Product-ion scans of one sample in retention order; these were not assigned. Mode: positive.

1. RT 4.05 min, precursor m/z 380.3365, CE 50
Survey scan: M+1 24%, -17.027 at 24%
(61.4748 881)
(89.1451 937)
(102.0203 833)
(103.6183 950)
(117.6836 744)
(118.5498 795)
(152.5823 844)
(156.7025 999)
(194.8147 802)
(281.2244 864)

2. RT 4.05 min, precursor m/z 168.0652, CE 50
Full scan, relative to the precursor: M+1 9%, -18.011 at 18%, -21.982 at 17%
(53.0384 251)
(94.0652 260)
(150.0548 999)
(168.0674 529)

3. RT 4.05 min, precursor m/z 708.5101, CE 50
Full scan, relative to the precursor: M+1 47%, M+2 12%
(155.8534 233)
(232.0721 209)
(327.0781 795)
(344.0541 225)
(347.7862 207)
(383.1420 688)
(439.2029 715)
(495.2683 999)
(551.3293 914)
(607.3906 522)

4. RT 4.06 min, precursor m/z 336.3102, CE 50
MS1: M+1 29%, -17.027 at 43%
(74.4278 835)
(75.2534 984)
(96.1178 999)
(186.2674 842)
(212.9704 827)

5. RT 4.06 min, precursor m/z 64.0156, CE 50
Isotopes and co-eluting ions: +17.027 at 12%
(43.1662 999)
(58.4466 959)

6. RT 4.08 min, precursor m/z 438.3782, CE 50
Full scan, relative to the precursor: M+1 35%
(50.4518 474)
(89.0597 999)
(123.5965 456)
(171.8043 550)
(214.0068 501)

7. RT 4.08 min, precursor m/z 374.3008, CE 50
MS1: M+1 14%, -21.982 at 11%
(52.8027 989)
(75.7130 881)
(79.9369 865)
(82.1068 987)
(94.6023 869)
(94.6784 901)
(282.5290 999)

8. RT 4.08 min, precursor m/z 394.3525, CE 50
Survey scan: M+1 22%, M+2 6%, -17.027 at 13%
(51.2106 627)
(75.6868 551)
(123.7841 588)
(145.5364 564)
(228.4227 584)
(240.1450 577)
(323.2564 999)
(394.3478 659)

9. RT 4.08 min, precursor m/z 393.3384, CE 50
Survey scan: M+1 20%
(182.0823 101)
(250.1591 134)
(251.1659 210)
(296.6755 100)
(322.2528 999)

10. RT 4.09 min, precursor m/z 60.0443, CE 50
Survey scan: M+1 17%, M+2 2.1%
(42.0337 16)
(43.0178 347)
(60.0443 999)

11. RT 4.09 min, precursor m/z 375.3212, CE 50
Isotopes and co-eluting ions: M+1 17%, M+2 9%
(71.9624 799)
(83.5630 999)
(93.8521 813)
(103.0033 774)
(119.4554 877)
(153.2766 901)

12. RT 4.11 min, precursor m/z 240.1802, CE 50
(54.9468 999)
(89.0585 790)
(186.1000 711)
(221.2547 897)

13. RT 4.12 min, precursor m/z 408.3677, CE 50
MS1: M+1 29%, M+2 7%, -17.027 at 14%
(51.8410 908)
(57.4835 944)
(60.5148 745)
(89.0596 999)
(98.6796 922)
(102.2868 736)
(153.6884 845)
(160.7382 767)
(235.9471 937)
(273.4342 898)
(372.4084 901)

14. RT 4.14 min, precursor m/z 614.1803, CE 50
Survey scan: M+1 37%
(286.7072 133)
(328.8391 146)
(481.1288 183)
(495.1479 525)
(496.1559 913)
(555.1645 972)
(600.8663 129)
(614.1821 999)

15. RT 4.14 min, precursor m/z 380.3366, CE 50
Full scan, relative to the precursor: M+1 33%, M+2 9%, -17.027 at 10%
(81.6561 934)
(102.3317 772)
(117.5431 999)
(228.4319 865)
(256.4578 809)

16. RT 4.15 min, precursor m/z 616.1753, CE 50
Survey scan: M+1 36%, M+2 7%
(467.0936 26)
(468.1028 49)
(481.1099 34)
(482.1184 95)
(483.1254 158)
(496.1337 45)
(497.1411 464)
(498.1494 816)
(557.1622 769)
(616.1752 999)

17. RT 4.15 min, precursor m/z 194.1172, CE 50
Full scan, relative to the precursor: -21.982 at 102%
(58.0650 393)
(107.0496 281)
(135.0435 999)
(194.1179 756)

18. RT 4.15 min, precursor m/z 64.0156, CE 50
(46.4786 999)

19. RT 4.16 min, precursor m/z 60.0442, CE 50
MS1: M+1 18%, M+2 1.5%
(42.0337 15)
(43.0178 368)
(60.0443 999)

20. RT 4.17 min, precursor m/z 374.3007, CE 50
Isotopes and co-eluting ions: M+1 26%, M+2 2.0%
(54.8073 999)
(59.8197 799)
(79.5252 856)
(94.7457 767)
(101.7646 898)
(210.2617 803)

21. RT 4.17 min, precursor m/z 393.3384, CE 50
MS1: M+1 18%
(66.9807 80)
(99.8619 79)
(236.1434 130)
(250.1613 123)
(251.1659 202)
(322.2522 999)

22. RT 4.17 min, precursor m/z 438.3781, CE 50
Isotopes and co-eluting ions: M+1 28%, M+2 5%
(56.9330 455)
(89.0599 999)
(133.0859 587)
(253.7639 543)

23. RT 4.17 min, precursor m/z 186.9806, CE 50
(94.8841 718)
(119.9759 999)
(168.8723 700)

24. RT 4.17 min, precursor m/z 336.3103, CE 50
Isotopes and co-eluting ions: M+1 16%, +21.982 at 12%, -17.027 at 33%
(55.7604 913)
(60.4853 959)
(90.2974 954)
(91.7313 972)
(127.0758 899)
(128.6708 936)
(183.0714 999)

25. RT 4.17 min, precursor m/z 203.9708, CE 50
(53.7960 96)
(54.6142 90)
(55.3981 91)
(55.7530 92)
(69.4811 94)
(85.0282 999)
(90.1860 90)
(116.9518 154)

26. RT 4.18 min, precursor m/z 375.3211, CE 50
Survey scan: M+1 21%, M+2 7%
(162.1614 971)
(214.8357 999)

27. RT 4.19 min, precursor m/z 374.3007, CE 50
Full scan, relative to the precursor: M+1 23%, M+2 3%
(100.6561 931)
(173.5647 954)
(228.5699 892)
(233.7666 999)

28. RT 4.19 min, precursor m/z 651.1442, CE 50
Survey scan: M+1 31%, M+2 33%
(143.0418 49)
(206.0516 44)
(251.8947 44)
(467.0981 82)
(468.1019 73)
(481.1148 127)
(482.1177 272)
(483.1250 397)
(496.1358 111)
(497.1432 448)
(498.1488 393)
(541.1341 278)
(542.1354 302)
(552.0251 58)
(555.1529 111)
(556.1602 107)
(557.1639 405)
(592.1321 169)
(600.1445 105)
(615.1677 999)
(616.1789 173)
(639.5406 54)
(651.1469 265)

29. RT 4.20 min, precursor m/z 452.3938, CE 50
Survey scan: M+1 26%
(89.0597 999)
(91.0464 503)
(108.0659 427)
(183.1158 417)
(281.1887 437)
(313.0151 424)
(405.0788 432)
(406.3938 418)

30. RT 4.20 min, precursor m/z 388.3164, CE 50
(51.9364 716)
(68.8825 629)
(89.0595 931)
(133.0860 999)
(135.9074 653)
(141.8589 744)

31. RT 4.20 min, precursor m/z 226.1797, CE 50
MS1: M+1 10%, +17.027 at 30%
(59.6610 837)
(157.3368 819)
(157.5592 999)
(183.0329 824)

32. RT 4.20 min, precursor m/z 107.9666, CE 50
(50.3434 937)
(58.5382 999)
(79.1377 950)

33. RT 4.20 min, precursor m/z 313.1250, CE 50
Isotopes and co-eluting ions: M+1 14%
(52.6626 378)
(100.3442 461)
(137.0459 999)
(168.8694 417)
(239.8623 441)

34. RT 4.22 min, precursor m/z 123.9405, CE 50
(67.0182 862)
(76.0957 974)
(80.0496 840)
(106.0657 999)

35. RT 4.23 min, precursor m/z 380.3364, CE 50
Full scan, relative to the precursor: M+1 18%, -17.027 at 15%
(53.9357 834)
(60.5437 724)
(82.8357 776)
(94.4332 757)
(95.9009 759)
(217.6251 865)
(343.6495 999)

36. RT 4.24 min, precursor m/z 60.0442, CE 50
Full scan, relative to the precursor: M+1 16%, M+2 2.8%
(42.0337 14)
(43.0178 360)
(60.0443 999)

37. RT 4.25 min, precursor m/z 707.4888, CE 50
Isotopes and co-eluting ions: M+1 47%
(91.8727 239)
(125.8447 235)
(135.8445 285)
(327.0786 999)
(383.1420 570)
(439.2070 333)
(495.2657 800)
(551.3317 769)
(607.3860 478)

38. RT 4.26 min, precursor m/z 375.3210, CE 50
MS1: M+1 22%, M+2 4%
(236.8878 915)
(291.1302 999)

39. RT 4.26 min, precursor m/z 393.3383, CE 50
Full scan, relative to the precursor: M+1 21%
(72.9450 100)
(124.1372 102)
(236.1425 126)
(250.1588 193)
(251.1665 261)
(322.2522 999)

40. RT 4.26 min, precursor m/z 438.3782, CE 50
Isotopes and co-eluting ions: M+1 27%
(66.1921 696)
(73.3329 733)
(88.8210 616)
(89.0598 999)
(90.0709 613)
(140.5088 573)

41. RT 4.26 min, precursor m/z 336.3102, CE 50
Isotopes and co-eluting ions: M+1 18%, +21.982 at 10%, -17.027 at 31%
(91.6430 999)
(169.0267 927)

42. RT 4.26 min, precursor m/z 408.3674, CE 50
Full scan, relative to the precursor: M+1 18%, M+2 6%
(57.8251 789)
(89.0593 999)
(205.4281 934)
(234.1241 916)

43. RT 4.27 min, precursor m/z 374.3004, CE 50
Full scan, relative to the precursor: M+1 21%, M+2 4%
(81.6548 814)
(96.3986 977)
(117.6503 924)
(157.6760 849)
(227.2433 864)
(312.7982 999)

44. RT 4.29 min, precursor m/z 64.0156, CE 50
(43.6352 999)
(51.3147 827)
(60.8275 886)

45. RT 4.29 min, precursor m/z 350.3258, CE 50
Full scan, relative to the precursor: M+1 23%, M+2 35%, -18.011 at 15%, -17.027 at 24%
(53.8398 999)
(91.8401 911)
(97.3109 945)
(136.1416 994)

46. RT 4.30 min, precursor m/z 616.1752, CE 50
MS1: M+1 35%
(467.0943 27)
(468.1021 59)
(482.1169 72)
(483.1259 139)
(496.1325 43)
(497.1414 458)
(498.1497 759)
(557.1627 788)
(616.1758 999)

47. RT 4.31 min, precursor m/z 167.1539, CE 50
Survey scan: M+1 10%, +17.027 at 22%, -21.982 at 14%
(46.3276 508)
(62.3311 470)
(64.1465 517)
(89.6600 511)
(103.1716 488)
(110.0846 545)
(116.5185 523)
(121.0842 504)
(167.1541 999)

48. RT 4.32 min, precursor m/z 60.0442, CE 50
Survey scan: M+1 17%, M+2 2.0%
(42.0337 13)
(43.0178 369)
(60.0443 999)

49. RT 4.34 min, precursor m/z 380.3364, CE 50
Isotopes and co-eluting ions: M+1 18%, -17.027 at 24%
(50.0609 876)
(50.8702 980)
(62.5158 981)
(156.9874 958)
(188.3908 966)
(298.8030 999)
(338.4512 885)

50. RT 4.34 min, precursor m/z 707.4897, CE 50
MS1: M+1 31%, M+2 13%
(171.9375 262)
(327.0778 689)
(383.1411 959)
(439.2040 978)
(495.2648 999)
(551.3309 792)
(605.8387 357)
(607.3893 637)

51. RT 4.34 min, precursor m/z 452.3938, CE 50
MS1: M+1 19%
(59.1379 410)
(59.5462 429)
(61.3603 430)
(80.2991 446)
(89.0597 999)
(128.4805 469)
(212.5413 428)
(217.6610 428)
(255.4736 446)
(282.2512 432)

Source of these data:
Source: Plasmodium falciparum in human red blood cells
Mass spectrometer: Thermo Orbitrap Exploris 240
Strain: PfD7-GFP
Material: red blood cells
Health: infected
Time: 8 h
Dose: 41 µM
Sample: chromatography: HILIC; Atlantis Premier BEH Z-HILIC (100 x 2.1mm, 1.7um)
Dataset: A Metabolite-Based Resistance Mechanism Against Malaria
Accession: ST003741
